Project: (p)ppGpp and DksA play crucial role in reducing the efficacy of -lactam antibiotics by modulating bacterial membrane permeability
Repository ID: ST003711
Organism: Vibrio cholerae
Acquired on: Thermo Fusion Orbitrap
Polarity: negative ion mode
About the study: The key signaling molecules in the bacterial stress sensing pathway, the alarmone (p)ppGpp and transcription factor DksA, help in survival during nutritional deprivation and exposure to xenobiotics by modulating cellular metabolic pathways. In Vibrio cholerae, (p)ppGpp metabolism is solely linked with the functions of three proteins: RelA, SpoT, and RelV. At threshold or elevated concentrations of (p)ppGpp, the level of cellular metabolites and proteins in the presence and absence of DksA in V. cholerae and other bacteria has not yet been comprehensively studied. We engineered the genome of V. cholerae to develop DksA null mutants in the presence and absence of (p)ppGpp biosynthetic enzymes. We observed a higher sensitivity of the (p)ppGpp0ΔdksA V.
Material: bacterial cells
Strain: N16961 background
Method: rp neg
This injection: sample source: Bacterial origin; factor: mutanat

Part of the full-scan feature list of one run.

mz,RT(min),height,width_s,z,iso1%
73.029,12.76,3.1e3,21,-,-
229.937,12.76,3.0e3,14,-,-
386.861,12.76,2.8e3,16,-,-
134.866,12.79,2.7e4,46,-,-
320.953,12.79,5.5e3,53,-,-
138.860,12.79,4.3e3,64,-,-
151.040,12.79,3.4e3,14,-,-
108.989,12.79,3.3e3,21,-,-
178.865,12.79,2.5e3,14,-,-
139.040,12.79,2.3e3,14,-,-
174.829,12.82,7.6e3,11,-,-
135.031,12.82,4.1e3,25,-,-
435.906,12.82,3.0e3,19,-,-
136.863,12.84,2.0e4,41,-,-
605.889,12.84,7.0e3,53,-,-
228.903,12.84,5.3e3,9,-,-
152.925,12.84,5.0e3,50,-,-
255.233,12.84,3.0e3,18,-,-
96.960,12.87,3.5e4,23,-,-
192.993,12.87,2.6e4,45,-,-
270.971,12.87,1.3e4,52,-,-
242.976,12.87,9.3e3,45,-,-
186.934,12.87,5.1e3,30,-,-
410.935,12.87,3.9e3,9,-,-
219.952,12.90,6.2e3,48,-,-
91.055,12.90,3.0e3,28,-,-
90.992,12.93,1.5e4,14,-,-
164.998,12.93,5.1e3,39,-,-
244.986,12.93,4.4e3,41,-,-
401.853,12.93,3.2e3,18,-,-
562.042,12.96,5.4e3,80,-,-
171.832,12.96,4.9e3,30,-,-
237.956,12.96,3.0e3,19,-,-
678.096,12.99,3.7e3,18,-,-
124.040,12.99,3.4e3,19,-,-
181.947,12.99,3.4e3,25,-,-
364.935,13.02,4.2e3,55,-,-
316.875,13.02,3.4e3,11,-,-
325.901,13.05,4.5e3,14,-,-
127.076,13.05,2.6e3,20,-,-
143.108,13.08,5.4e3,51,-,-
525.128,13.08,4.2e3,11,-,-
203.886,13.08,3.7e3,34,-,-
453.868,13.08,3.7e3,12,-,-
430.928,13.08,3.2e3,16,-,-
169.051,13.08,3.1e3,12,-,-
280.940,13.08,2.7e3,45,-,-
286.919,13.11,4.4e3,39,-,-
101.024,13.14,3.3e4,64,-,-
410.935,13.14,3.8e3,14,-,-
314.953,13.14,3.7e3,18,-,-
409.508,13.17,4.1e3,27,-,-
354.945,13.17,3.4e3,34,-,-
133.014,13.17,2.9e3,22,-,-
171.832,13.20,4.6e3,16,-,-
200.965,13.20,4.3e3,57,-,-
606.075,13.20,4.2e3,11,-,-
101.941,13.20,3.3e3,22,-,-
112.004,13.20,3.1e3,11,-,-
315.934,13.20,2.9e3,18,-,-
204.993,13.23,4.2e3,39,-,-
242.888,13.23,3.7e3,13,-,-
199.098,13.23,3.7e3,18,-,-
430.513,13.23,3.6e3,11,-,-
318.930,13.26,3.8e3,22,-,-
90.953,13.26,3.2e3,50,-,-
217.850,13.26,2.6e3,11,-,-
197.890,13.29,3.6e4,7,-,-
326.904,13.29,3.2e4,7,-,-
216.877,13.29,3.1e4,7,-,-
102.949,13.29,2.3e4,7,-,-
170.871,13.29,2.2e4,7,-,-
191.855,13.29,2.1e4,9,-,-
188.933,13.29,1.9e4,7,-,-
241.899,13.29,1.7e4,9,-,-
172.868,13.29,1.6e4,9,-,-
141.868,13.29,1.6e4,13,-,-
307.856,13.29,1.4e4,11,-,-
185.866,13.29,1.3e4,9,-,-
163.929,13.29,1.3e4,14,-,-
411.881,13.29,1.2e4,7,-,-
136.910,13.29,1.2e4,7,-,-
320.886,13.29,1.1e4,11,-,-
182.897,13.29,1.1e4,11,-,-
144.943,13.29,7.0e3,11,-,-
126.881,13.29,6.8e3,14,-,-
327.877,13.29,4.7e3,29,-,-
91.055,13.29,3.2e3,14,-,-
186.934,13.32,4.8e3,13,-,-
91.235,13.32,4.5e3,14,-,-
203.937,13.32,3.9e3,30,-,-
171.832,13.35,5.0e3,39,-,-
323.928,13.35,4.7e3,13,-,-
159.986,13.35,4.1e3,39,-,-
482.900,13.35,3.9e3,52,-,-
208.942,13.35,3.2e3,20,-,-
170.946,13.38,5.7e3,50,-,-
280.941,13.38,5.3e3,19,-,-
173.118,13.38,4.2e3,80,-,-
510.882,13.38,3.9e3,11,-,-
155.035,13.38,3.3e3,14,-,-
146.932,13.38,3.0e3,16,-,-
121.904,13.38,2.5e3,9,-,-
72.993,13.41,1.1e4,80,-,-
155.071,13.41,3.7e3,61,-,-
257.919,13.41,3.4e3,30,-,-
437.848,13.41,3.0e3,18,-,-
240.903,13.44,3.3e3,12,-,-
440.890,13.44,3.1e3,20,-,-
237.908,13.44,3.1e3,29,-,-
365.884,13.47,4.3e3,61,-,-
234.856,13.47,3.1e3,18,-,-
357.873,13.47,2.9e3,16,-,-
139.040,13.47,2.3e3,12,-,-
338.916,13.50,3.9e3,36,-,-
134.047,13.53,3.2e4,28,-,-
395.865,13.53,5.8e3,34,-,-
378.897,13.53,3.7e3,39,-,-
403.879,13.53,3.1e3,19,-,-
196.944,13.56,1.5e4,62,-,-
181.947,13.56,3.3e3,12,-,-
208.937,13.59,9.2e3,16,-,-
227.967,13.59,3.3e3,30,-,-
160.893,13.59,3.0e3,14,-,-
285.943,13.59,2.8e3,18,-,-
292.958,13.62,3.6e3,30,-,-
143.865,13.62,2.8e3,11,-,-
132.868,13.65,3.3e4,19,-,-
117.019,13.65,3.2e4,55,-,-
238.957,13.65,4.0e3,50,-,-
136.040,13.65,2.9e3,14,-,-
229.937,13.68,3.8e3,19,-,-
365.849,13.68,3.0e3,18,-,-
143.108,13.71,4.0e3,12,-,-
286.919,13.71,3.9e3,14,-,-
159.894,13.71,3.6e3,16,-,-
92.010,13.71,2.5e3,12,-,-
179.056,13.74,3.4e3,16,-,-
157.863,13.74,3.2e3,11,-,-
91.054,13.74,3.0e3,16,-,-
88.012,13.74,2.5e3,9,-,-
232.945,13.76,3.3e3,19,-,-
222.830,13.76,3.1e3,7,-,-
545.807,13.76,2.6e3,12,-,-
187.934,13.82,4.9e3,34,-,-
396.891,13.82,3.6e3,11,-,-
158.046,13.82,2.9e3,23,-,-
196.944,13.85,1.3e4,7,-,-
242.888,13.85,3.8e3,30,-,-
